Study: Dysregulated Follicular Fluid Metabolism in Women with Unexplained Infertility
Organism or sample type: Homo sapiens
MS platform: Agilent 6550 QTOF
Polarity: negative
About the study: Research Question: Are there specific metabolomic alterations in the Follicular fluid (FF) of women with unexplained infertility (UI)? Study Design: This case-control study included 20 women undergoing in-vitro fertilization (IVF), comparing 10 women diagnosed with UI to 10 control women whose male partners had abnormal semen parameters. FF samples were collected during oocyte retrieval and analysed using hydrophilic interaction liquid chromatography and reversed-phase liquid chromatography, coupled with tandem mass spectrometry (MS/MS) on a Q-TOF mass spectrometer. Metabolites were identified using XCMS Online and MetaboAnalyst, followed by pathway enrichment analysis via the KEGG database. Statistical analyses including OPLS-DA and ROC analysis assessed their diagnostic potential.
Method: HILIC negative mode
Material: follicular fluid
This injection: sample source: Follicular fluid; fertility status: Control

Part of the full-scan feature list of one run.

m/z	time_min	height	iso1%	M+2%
852.9999	0.20	7.1e2	-	-
797.0103	0.20	6.4e2	-	-
496.9932	0.22	6.0e2	-	-
370.9897	0.24	7.0e2	-	-
254.0399	0.24	6.1e2	-	-
590.9877	0.25	7.0e2	-	-
330.9816	0.25	5.3e2	-	-
519.0000	0.25	5.2e2	-	-
421.2174	0.30	7.6e2	-	-
703.0027	0.30	7.5e2	-	-
340.9869	0.30	6.1e2	-	-
526.9967	0.30	5.7e2	-	-
785.0073	0.30	5.5e2	-	-
171.8268	0.30	5.0e2	-	-
727.0070	0.37	8.4e2	-	-
753.0021	0.37	7.3e2	-	-
670.9935	0.37	6.5e2	-	-
478.9966	0.37	5.8e2	-	-
651.0010	0.39	6.9e2	-	-
614.9928	0.39	6.6e2	-	-
508.9989	0.39	6.5e2	-	-
516.9877	0.39	5.0e2	-	-
309.1121	0.40	9.7e2	-	-
530.9823	0.40	7.3e2	-	-
486.9948	0.40	7.0e2	-	-
681.0029	0.40	6.7e2	-	-
640.9886	0.40	6.5e2	-	-
582.9865	0.40	6.2e2	-	-
594.9903	0.40	5.7e2	-	-
154.9903	0.42	8.4e2	-	-
837.0084	0.42	8.2e2	-	-
689.0040	0.42	8.1e2	-	-
388.9813	0.42	6.8e2	-	-
501.1677	0.42	6.1e2	-	-
355.1046	0.42	5.6e2	-	-
861.0112	0.44	9.2e2	-	-
118.0256	0.44	8.6e2	-	-
619.0002	0.44	7.7e2	-	-
591.0007	0.44	6.5e2	-	-
484.9905	0.44	6.2e2	-	-
710.9967	0.44	6.1e2	-	-
572.9819	0.44	6.1e2	-	-
580.9939	0.44	6.1e2	-	-
980.0239	0.44	5.5e2	-	-
823.0081	0.45	9.4e2	-	-
473.1626	0.45	9.2e2	-	-
899.0173	0.45	8.5e2	-	-
859.0043	0.45	8.4e2	-	-
295.1685	0.45	7.7e2	-	-
578.9897	0.45	7.1e2	-	-
635.0000	0.45	6.9e2	-	-
917.0232	0.45	6.9e2	-	-
939.0241	0.45	6.5e2	-	-
737.0006	0.45	6.4e2	-	-
966.0236	0.45	6.0e2	-	-
373.8936	0.47	7.9e2	-	-
777.0115	0.47	7.3e2	-	-
416.9856	0.47	6.8e2	-	-
921.0001	0.47	6.7e2	-	-
438.2710	0.47	5.8e2	-	-
485.2097	0.53	1.1e3	-	-
707.0043	0.53	8.3e2	-	-
165.0155	0.53	8.2e2	-	-
709.0089	0.53	7.9e2	-	-
401.1235	0.53	7.2e2	-	-
593.0017	0.53	7.0e2	-	-
977.0193	0.53	6.7e2	-	-
759.0143	0.53	6.3e2	-	-
470.9854	0.53	6.1e2	-	-
611.0060	0.53	5.6e2	-	-
628.5448	0.53	5.2e2	-	-
803.0144	0.55	8.6e2	-	-
756.9985	0.55	8.2e2	-	-
897.0049	0.55	7.1e2	-	-
909.0166	0.55	6.6e2	-	-
542.9964	0.55	6.3e2	-	-
425.2465	0.55	6.0e2	-	-
594.9838	0.55	5.9e2	-	-
700.8960	0.55	5.8e2	-	-
510.9944	0.55	5.5e2	-	-
369.1169	0.57	1.5e3	-	-
414.1304	0.57	1.4e3	-	-
343.1012	0.57	1.2e3	-	-
389.1065	0.57	1.1e3	-	-
796.9975	0.57	7.4e2	-	-
772.9989	0.57	7.2e2	-	-
564.9900	0.57	6.9e2	-	-
417.0667	0.57	6.6e2	-	-
424.0844	0.57	6.6e2	-	-
682.9967	0.57	6.6e2	-	-
351.1283	0.57	5.8e2	-	-
137.0229	0.58	1.1e3	-	-
385.1290	0.58	1.0e3	-	-
464.9926	0.58	7.5e2	-	-
373.0840	0.58	7.4e2	-	-
949.0194	0.58	7.3e2	-	-
881.0172	0.58	6.9e2	-	-
286.7645	0.58	6.9e2	-	-
419.1175	0.58	6.7e2	-	-
325.0074	0.60	1.5e3	-	-
987.0109	0.60	7.5e2	-	-
628.9913	0.60	7.1e2	-	-
386.1372	0.60	6.9e2	-	-
674.9980	0.60	6.8e2	-	-
644.9955	0.60	6.7e2	-	-
146.0199	0.60	5.8e2	-	-
238.9901	0.60	5.7e2	-	-
544.9859	0.60	5.6e2	-	-
251.0297	0.65	1.3e3	-	-
128.9966	0.65	1.1e3	-	-
319.0859	0.65	9.5e2	-	-
803.0006	0.65	8.9e2	-	-
172.8250	0.65	7.2e2	-	-
268.9797	0.65	7.1e2	-	-
947.0007	0.65	6.6e2	-	-
528.9896	0.65	6.1e2	-	-
590.9895	0.65	5.8e2	-	-
486.2062	0.65	5.7e2	-	-
755.0082	0.66	8.1e2	-	-
993.0215	0.66	7.6e2	-	-
253.0134	0.66	7.5e2	-	-
847.0081	0.66	7.3e2	-	-
610.9949	0.66	7.1e2	-	-
562.9935	0.66	6.6e2	-	-
372.0989	0.66	6.6e2	-	-
557.0009	0.66	6.4e2	-	-
612.9913	0.66	6.2e2	-	-
171.8266	0.66	6.0e2	-	-
329.2252	0.66	5.7e2	-	-
275.0461	0.74	1.2e3	-	-
671.0039	0.74	8.2e2	-	-
687.0022	0.74	7.5e2	-	-
289.0612	0.74	6.8e2	-	-
579.0002	0.74	6.6e2	-	-
524.9970	0.74	6.4e2	-	-
759.0026	0.74	5.8e2	-	-
944.0187	0.74	5.2e2	-	-
320.9896	0.74	5.2e2	-	-
965.0210	0.75	7.9e2	-	-
917.0131	0.75	7.7e2	-	-
897.0190	0.75	6.6e2	-	-
309.0448	0.75	6.0e2	-	-
414.1348	0.77	1.5e3	-	-
689.0016	0.77	8.0e2	-	-
588.9942	0.77	7.2e2	-	-
388.9837	0.77	6.9e2	-	-
765.0139	0.77	6.7e2	-	-
425.2488	0.77	6.3e2	-	-
304.0531	0.77	6.1e2	-	-
910.0222	0.77	6.0e2	-	-
442.9952	0.77	5.3e2	-	-
485.2126	0.79	1.1e3	-	-
430.1306	0.79	9.7e2	-	-
124.9870	0.79	8.6e2	-	-
963.0173	0.79	7.7e2	-	-
819.0056	0.79	7.3e2	-	-
637.0044	0.79	7.3e2	-	-
399.1460	0.79	7.2e2	-	-
154.9423	0.79	6.5e2	-	-
659.0008	0.79	6.3e2	-	-
542.1950	0.79	5.5e2	-	-
323.0973	0.80	1.4e3	-	-
215.0121	0.80	1.1e3	-	-
350.9820	0.80	8.2e2	-	-
885.0031	0.80	7.8e2	-	-
783.0068	0.80	7.3e2	-	-
335.9211	0.80	7.3e2	-	-
905.0066	0.80	6.8e2	-	-
653.0000	0.80	6.8e2	-	-
623.0035	0.80	6.1e2	-	-
602.9921	0.80	5.9e2	-	-
506.9946	0.80	5.6e2	-	-
528.2114	0.80	5.0e2	-	-
457.1761	0.82	9.3e2	-	-
799.0106	0.82	8.9e2	-	-
893.0083	0.82	8.5e2	-	-
192.9856	0.82	8.5e2	-	-
695.0016	0.82	7.9e2	-	-
318.0525	0.82	7.7e2	-	-
277.0436	0.82	6.7e2	-	-
548.9890	0.82	6.7e2	-	-
868.0064	0.82	5.3e2	-	-
181.0089	0.84	1.0e3	-	-
389.1113	0.84	9.8e2	-	-
574.4812	0.84	9.6e2	-	-
198.9981	0.84	8.8e2	-	-
261.0496	0.84	8.2e2	-	-
901.0177	0.84	7.6e2	-	-
877.0141	0.84	7.5e2	-	-
126.0249	0.84	6.7e2	-	-
627.0039	0.84	6.6e2	-	-
402.1193	0.85	1.5e3	-	-
217.0181	0.85	7.9e2	-	-
647.0067	0.85	6.1e2	-	-
385.1238	0.92	8.8e2	-	-
119.0132	0.92	8.7e2	-	-
879.0100	0.92	7.8e2	-	-
803.0046	0.92	7.6e2	-	-
663.0013	0.92	7.4e2	-	-
266.7954	0.92	7.2e2	-	-
